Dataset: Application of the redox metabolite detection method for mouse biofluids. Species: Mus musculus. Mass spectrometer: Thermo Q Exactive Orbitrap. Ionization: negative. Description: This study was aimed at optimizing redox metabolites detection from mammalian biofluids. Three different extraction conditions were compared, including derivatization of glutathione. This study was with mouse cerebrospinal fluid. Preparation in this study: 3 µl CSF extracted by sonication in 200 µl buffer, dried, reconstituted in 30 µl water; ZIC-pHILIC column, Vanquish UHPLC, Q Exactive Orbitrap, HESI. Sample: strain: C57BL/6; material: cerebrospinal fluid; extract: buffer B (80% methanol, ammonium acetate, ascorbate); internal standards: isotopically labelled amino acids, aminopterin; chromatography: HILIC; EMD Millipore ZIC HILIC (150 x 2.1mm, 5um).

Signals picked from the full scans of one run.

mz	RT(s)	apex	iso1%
115.076	887	3.5e5	-
121.030	887	2.8e5	-
87.045	887	1.5e5	-
173.104	887	1.4e5	-
183.113	888	2.3e5	-
394.966	888	1.2e5	-
394.966	895	1.0e5	-
94.993	896	1.5e5	-
135.971	902	4.3e5	-
143.108	905	5.9e5	-
115.076	912	3.2e5	-
90.971	918	2.2e5	-
91.022	921	9.2e5	-
89.024	921	2.8e5	-
115.076	924	3.1e5	-
121.030	927	3.0e5	-
105.019	929	1.3e5	-
143.108	930	5.7e5	-
110.025	930	1.7e5	-
147.030	930	1.0e5	-
94.981	937	1.8e6	-
143.108	940	5.3e5	-
94.993	940	1.8e5	-
115.076	943	3.5e5	-
80.965	943	1.2e5	-
135.030	944	8.3e5	-
394.965	944	2.3e5	13
93.035	944	1.4e5	-
90.971	947	2.3e5	-
156.943	949	2.4e5	-
91.022	956	9.3e5	-
89.024	956	3.0e5	-
143.108	970	5.2e5	-
115.076	971	3.2e5	-
94.993	971	2.1e5	-
117.019	977	1.7e5	-
93.035	977	1.6e5	-
143.108	980	5.6e5	-
135.030	985	2.7e5	-
94.993	986	2.2e5	-
121.030	989	2.6e5	-
89.024	997	2.7e5	-
90.971	998	2.1e5	-
135.030	1000	4.2e5	-
94.981	1004	1.7e6	-
394.965	1016	2.9e5	-
135.030	1023	5.5e5	-
154.948	1023	1.4e5	-
93.035	1023	1.3e5	-
90.971	1024	1.9e5	-
94.993	1032	3.0e5	-
143.108	1033	5.4e5	-
89.024	1033	2.9e5	-
128.035	1033	1.4e5	-
110.025	1035	1.6e5	-
394.966	1038	5.9e5	13
135.030	1038	5.3e5	-
175.025	1038	1.2e5	-
90.971	1039	2.0e5	-
406.903	1039	1.1e5	-
94.993	1041	3.0e5	-
80.965	1042	1.4e5	-
91.022	1044	8.6e5	-
115.076	1044	3.2e5	-
135.030	1047	3.3e5	9
143.108	1048	5.0e5	-
93.035	1048	1.5e5	-
121.030	1050	2.8e5	-
156.943	1050	1.9e5	-
117.019	1050	1.6e5	-
328.925	1057	1.9e5	-
105.019	1057	1.0e5	-
94.993	1062	3.3e5	-
147.030	1062	1.0e5	-
156.908	1062	9.3e4	-
135.030	1066	3.8e5	-
394.965	1066	2.7e5	18
94.981	1068	1.6e6	-
94.993	1068	3.5e5	-
89.024	1068	2.7e5	-
91.022	1069	8.7e5	-
172.970	1072	1.6e5	-
250.948	1076	2.1e5	-
94.993	1077	3.5e5	-
154.960	1077	1.2e5	-
115.076	1080	3.3e5	-
105.019	1086	1.2e5	-
394.965	1092	5.0e5	18
135.030	1092	3.1e5	-
89.024	1098	2.7e5	-
110.025	1098	1.8e5	-
254.919	1098	1.6e5	-
314.886	1098	9.9e4	-
94.993	1104	3.7e5	-
121.030	1104	2.5e5	-
94.993	1112	3.5e5	-
91.022	1119	8.4e5	-
121.030	1119	2.8e5	-
143.108	1127	4.6e5	-
115.076	1127	2.9e5	-
91.022	1128	7.7e5	-
135.971	1128	2.7e5	-
90.971	1128	1.6e5	-
122.968	1128	1.6e5	-
94.993	1131	3.7e5	-
94.993	1137	3.9e5	-
143.108	1142	4.8e5	-
94.993	1146	3.5e5	-
89.024	1146	2.8e5	-
122.968	1148	2.3e5	-
135.030	1151	2.4e5	-
291.895	1155	9.0e4	-
94.981	1157	1.4e6	-
344.877	1160	1.1e5	-
143.108	1166	5.2e5	-
652.791	1169	8.9e4	-
838.062	1172	9.7e4	-
665.780	1173	2.8e5	16
632.795	1173	2.8e5	-
824.729	1173	5.8e5	-
506.832	1173	4.6e5	-
950.692	1173	9.5e4	-
100.986	1175	2.6e6	-
877.712	1176	1.7e5	-
897.708	1176	1.6e5	-
789.408	1176	9.2e4	-
579.812	1176	9.1e4	-
559.816	1178	2.3e5	13
860.052	1178	9.7e4	-
140.978	1179	1.5e6	-
188.939	1181	1.6e6	-
334.896	1181	1.3e6	5
206.950	1181	1.1e6	-
91.022	1181	9.1e5	-
347.886	1181	7.8e5	-
612.799	1181	7.2e5	10
312.914	1181	4.5e5	-
89.024	1181	2.9e5	-
110.025	1181	1.7e5	-
908.707	1181	1.2e5	-
166.957	1182	2.6e5	-
738.760	1184	2.4e5	-
96.988	1184	1.2e5	-
440.861	1185	6.8e5	-
685.779	1185	2.5e5	-
100.986	1185	2.8e6	-
228.932	1185	2.3e6	-
400.868	1185	1.8e6	6
162.960	1185	1.8e6	1
122.968	1185	1.7e6	2
140.978	1185	1.5e6	-
94.981	1185	1.4e6	-
294.904	1185	9.8e5	4
367.882	1185	8.3e5	-
546.824	1185	3.8e5	-
930.694	1185	3.4e5	-
94.993	1185	3.4e5	-
115.076	1185	3.3e5	-
268.924	1185	2.9e5	-
771.748	1185	2.2e5	-
791.744	1185	1.9e5	-
873.383	1185	9.6e4	-
184.968	1187	5.4e5	-
718.764	1187	4.3e5	11
144.975	1187	2.6e5	-
844.727	1187	1.7e5	-
802.740	1188	9.0e4	-
115.076	1193	3.2e5	-
122.968	1205	4.5e5	-
408.855	1205	9.2e4	-
94.993	1208	3.8e5	-
416.842	1208	1.6e5	-
91.022	1210	8.2e5	-
310.878	1211	2.0e5	-
116.960	1211	1.7e5	-
350.870	1213	1.6e5	-
94.981	1217	1.4e6	-
244.906	1217	2.9e5	-
72.970	1220	9.6e4	-
91.022	1223	8.0e5	-
143.108	1225	4.8e5	-
94.993	1225	3.9e5	-
394.965	1227	6.5e5	14
135.030	1228	2.6e5	-
116.960	1232	4.3e5	-
138.942	1232	1.4e5	-
326.852	1232	1.1e5	-
260.880	1234	1.7e5	-
72.970	1234	1.1e5	-
135.030	1235	2.2e5	7
220.887	1237	2.4e5	-
94.993	1238	3.6e5	-
89.024	1244	2.7e5	-
91.022	1246	8.0e5	-
94.993	1246	3.9e5	-
94.993	1252	3.7e5	-
143.108	1255	4.7e5	-
89.024	1256	2.4e5	-
